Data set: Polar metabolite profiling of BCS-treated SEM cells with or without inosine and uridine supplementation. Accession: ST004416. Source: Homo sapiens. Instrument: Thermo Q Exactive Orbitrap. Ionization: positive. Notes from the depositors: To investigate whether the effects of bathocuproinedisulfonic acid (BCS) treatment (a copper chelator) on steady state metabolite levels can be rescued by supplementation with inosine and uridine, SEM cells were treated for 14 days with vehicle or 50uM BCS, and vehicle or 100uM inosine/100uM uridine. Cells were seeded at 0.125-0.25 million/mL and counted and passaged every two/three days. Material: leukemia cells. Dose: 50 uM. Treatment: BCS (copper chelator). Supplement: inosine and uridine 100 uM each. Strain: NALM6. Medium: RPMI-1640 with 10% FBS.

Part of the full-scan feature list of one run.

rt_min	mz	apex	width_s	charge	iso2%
2.24	452.277	8.0e5	13	-	-
2.24	211.169	8.0e5	30	-	-
2.24	166.159	6.9e5	8	-	-
2.24	91.054	6.2e5	34	-	-
2.24	585.860	5.8e5	20	-	-
2.24	118.065	5.1e5	41	-	-
2.24	726.535	4.1e5	59	-	-
2.26	225.196	6.6e5	18	-	-
2.26	255.185	6.5e5	18	-	-
2.28	193.159	8.8e5	24	-	-
2.28	211.096	7.6e5	13	-	-
2.28	184.170	7.2e5	15	-	-
2.28	219.057	6.1e5	9	-	-
2.28	192.138	5.7e5	15	-	-
2.28	632.742	3.7e5	6	-	-
2.28	312.114	3.7e5	23	-	-
2.28	446.259	3.6e5	9	-	-
2.28	839.631	3.2e5	46	-	-
2.30	258.169	1.1e6	9	-	-
2.30	243.099	9.3e5	6	-	-
2.30	402.232	9.1e5	6	-	-
2.30	411.221	8.0e5	7	-	-
2.30	170.154	7.8e5	6	-	-
2.30	237.169	7.5e5	10	-	-
2.30	400.243	7.5e5	8	-	-
2.30	163.133	6.3e5	11	-	-
2.30	281.195	5.4e5	6	-	-
2.30	243.206	4.3e5	10	-	-
2.30	256.227	3.2e5	7	-	-
2.32	260.185	1.1e6	24	-	-
2.32	201.160	8.6e5	16	-	-
2.32	327.201	7.1e5	9	-	-
2.32	175.148	6.6e5	21	-	-
2.32	123.080	4.9e5	37	-	-
2.32	804.552	4.8e5	29	-	-
2.32	239.139	4.8e5	54	-	-
2.34	193.143	9.4e5	11	-	-
2.34	367.195	8.1e5	9	-	-
2.34	384.222	7.9e5	9	-	-
2.34	358.206	7.8e5	8	-	-
2.34	172.133	6.0e5	40	-	-
2.34	224.164	4.1e5	13	-	-
2.36	838.556	5.2e5	41	-	-
2.36	490.832	3.8e5	6	-	-
2.38	287.232	7.5e5	14	-	-
2.38	502.040	5.1e5	6	-	-
2.38	156.138	5.0e5	18	-	-
2.38	705.449	4.2e5	20	-	-
2.38	323.169	3.8e5	8	-	-
2.38	858.599	3.7e5	12	-	-
2.38	755.538	3.0e5	14	-	-
2.39	195.076	7.3e5	16	-	-
2.39	523.078	5.5e5	22	-	-
2.39	202.144	5.1e5	16	-	-
2.39	169.086	4.4e5	21	-	-
2.39	167.107	3.6e5	22	-	-
2.39	190.050	3.4e5	40	-	-
2.41	797.621	4.1e5	53	-	-
2.41	186.112	3.5e5	9	-	-
2.41	785.650	2.8e5	8	-	-
2.43	444.379	4.9e5	44	-	-
2.43	330.336	4.2e5	35	-	-
2.43	219.113	3.3e5	7	-	-
2.45	358.367	7.3e5	62	-	-
2.45	180.102	5.7e5	17	-	-
2.45	628.536	3.9e5	18	-	-
2.45	310.248	3.7e5	6	-	-
2.45	243.134	2.7e5	10	-	-
2.47	194.081	9.7e5	13	-	-
2.47	151.086	8.1e5	13	-	-
2.47	314.180	7.8e5	16	-	-
2.47	270.102	4.5e5	43	-	-
2.47	731.604	4.1e5	53	-	-
2.47	840.568	3.1e5	13	-	-
2.47	377.166	2.8e5	17	-	-
2.49	192.159	1.0e6	14	-	-
2.49	150.128	3.1e5	33	-	-
2.49	902.571	3.0e5	8	-	-
2.49	137.060	3.0e5	8	-	-
2.49	136.076	2.8e5	7	-	-
2.49	690.538	2.7e5	9	-	-
2.51	133.086	4.8e5	30	-	-
2.51	212.149	4.6e5	16	-	-
2.51	896.070	3.1e5	9	-	-
2.53	366.075	5.4e5	15	-	-
2.53	749.527	3.5e5	14	-	-
2.53	487.801	3.0e5	9	-	-
2.55	417.020	8.0e5	17	-	-
2.55	177.112	4.2e5	13	-	-
2.55	136.112	3.2e5	25	-	-
2.55	529.682	3.0e5	12	-	-
2.55	216.123	2.8e5	14	-	-
2.55	353.324	2.5e5	22	-	-
2.57	144.065	5.6e5	29	-	-
2.57	741.524	3.4e5	47	-	-
2.57	282.278	3.1e5	24	-	-
2.59	124.112	5.9e5	21	-	-
2.59	190.097	4.4e5	14	-	-
2.59	125.096	3.8e5	23	-	-
2.59	788.538	3.2e5	13	-	-
2.59	214.107	3.0e5	14	-	-
2.59	735.961	2.9e5	8	-	-
2.59	629.886	2.7e5	9	-	-
2.59	412.389	2.7e5	13	-	-
2.59	276.144	2.3e5	8	-	-
2.61	84.620	8.5e5	13	-	-
2.61	192.069	7.8e5	17	-	-
2.61	270.154	4.9e5	20	-	-
2.61	128.107	3.3e5	39	-	-
2.63	445.035	4.6e5	20	-	-
2.63	447.995	4.0e5	7	-	-
2.63	152.107	3.4e5	13	-	-
2.63	871.997	3.4e5	5	-	-
2.63	300.289	2.8e5	13	-	-
2.63	147.092	2.8e5	21	-	-
2.63	227.066	2.7e5	9	-	-
2.63	572.334	2.7e5	10	-	-
2.63	587.387	2.4e5	9	-	-
2.64	172.097	3.4e5	12	-	-
2.64	174.112	3.0e5	44	-	-
2.64	435.315	2.8e5	14	-	-
2.66	253.128	7.0e5	20	-	-
2.66	153.091	5.3e5	28	-	-
2.66	181.026	5.2e5	7	-	-
2.66	135.080	4.3e5	38	-	-
2.66	784.488	2.9e5	10	-	-
2.66	199.096	2.7e5	18	-	-
2.66	869.513	2.4e5	6	-	-
2.68	370.279	2.7e5	7	-	-
2.70	285.094	4.6e5	55	-	-
2.70	673.911	3.3e5	14	-	-
2.70	403.305	3.3e5	64	-	-
2.70	239.128	2.9e5	9	-	-
2.70	155.107	2.8e5	17	-	-
2.70	254.211	2.5e5	6	-	-
2.72	130.086	9.8e5	14	-	-
2.72	138.091	6.3e5	14	-	-
2.72	912.536	3.4e5	10	-	-
2.72	104.070	3.1e5	24	-	-
2.72	355.721	2.9e5	7	-	-
2.72	169.133	2.8e5	10	-	-
2.72	74.096	2.7e5	13	-	-
2.72	227.164	2.7e5	14	-	-
2.74	168.123	1.0e6	10	-	-
2.74	294.054	5.6e5	28	-	-
2.74	89.059	4.3e5	30	-	-
2.74	609.388	3.5e5	7	-	-
2.74	705.525	3.3e5	36	-	-
2.74	760.509	2.8e5	8	-	-
2.74	116.070	2.7e5	16	-	-
2.74	272.222	2.4e5	6	-	-
2.76	167.107	2.5e5	6	-	-
2.78	110.024	3.5e5	12	-	-
2.78	204.123	3.1e5	21	-	-
2.78	788.540	2.9e5	9	-	-
2.78	161.046	2.8e5	10	-	-
2.78	548.504	2.6e5	12	-	-
2.80	461.358	6.0e5	52	-	-
2.80	778.007	3.4e5	20	-	-
2.80	468.317	3.4e5	17	-	-
2.80	208.154	3.0e5	16	-	-
2.80	496.805	2.5e5	14	-	-
2.80	337.101	2.4e5	7	-	-
2.80	137.096	2.0e5	9	-	-
2.82	755.994	4.0e5	20	-	-
2.82	628.536	3.7e5	13	-	-
2.82	749.474	3.3e5	16	-	-
2.82	574.375	3.1e5	10	-	-
2.82	201.160	2.8e5	13	-	-
2.82	771.605	2.6e5	12	-	-
2.84	529.682	3.2e5	14	3	-
2.84	854.570	2.7e5	7	-	-
2.84	776.554	2.6e5	7	-	-
2.86	256.092	8.0e5	13	-	-
2.86	203.175	5.7e5	18	-	-
2.86	206.066	5.0e5	12	-	-
2.86	799.519	3.5e5	10	-	-
2.86	733.483	3.4e5	17	2	-
2.86	689.454	3.4e5	23	-	-
2.86	749.528	2.9e5	18	-	-
2.86	862.626	2.4e5	12	-	-
2.86	202.180	2.3e5	10	-	-
2.87	478.952	7.3e5	31	-	-
2.87	787.663	3.3e5	26	-	-
2.87	787.523	2.4e5	8	-	-
2.89	676.440	5.7e5	18	-	-
2.89	156.102	5.5e5	18	-	-
2.89	669.421	4.8e5	30	-	-
2.89	609.400	3.8e5	9	-	-
2.89	472.063	3.6e5	16	-	-
2.89	906.598	3.0e5	7	-	-
2.89	840.568	2.7e5	16	-	-
2.89	126.055	2.6e5	16	-	-
2.89	389.257	2.3e5	7	-	-
2.89	888.567	2.3e5	7	-	-
2.89	410.373	2.3e5	9	-	-
2.91	711.968	3.4e5	10	-	-
2.91	342.190	3.2e5	5	-	-
2.91	683.435	3.0e5	10	-	-
2.91	587.387	2.6e5	8	-	-
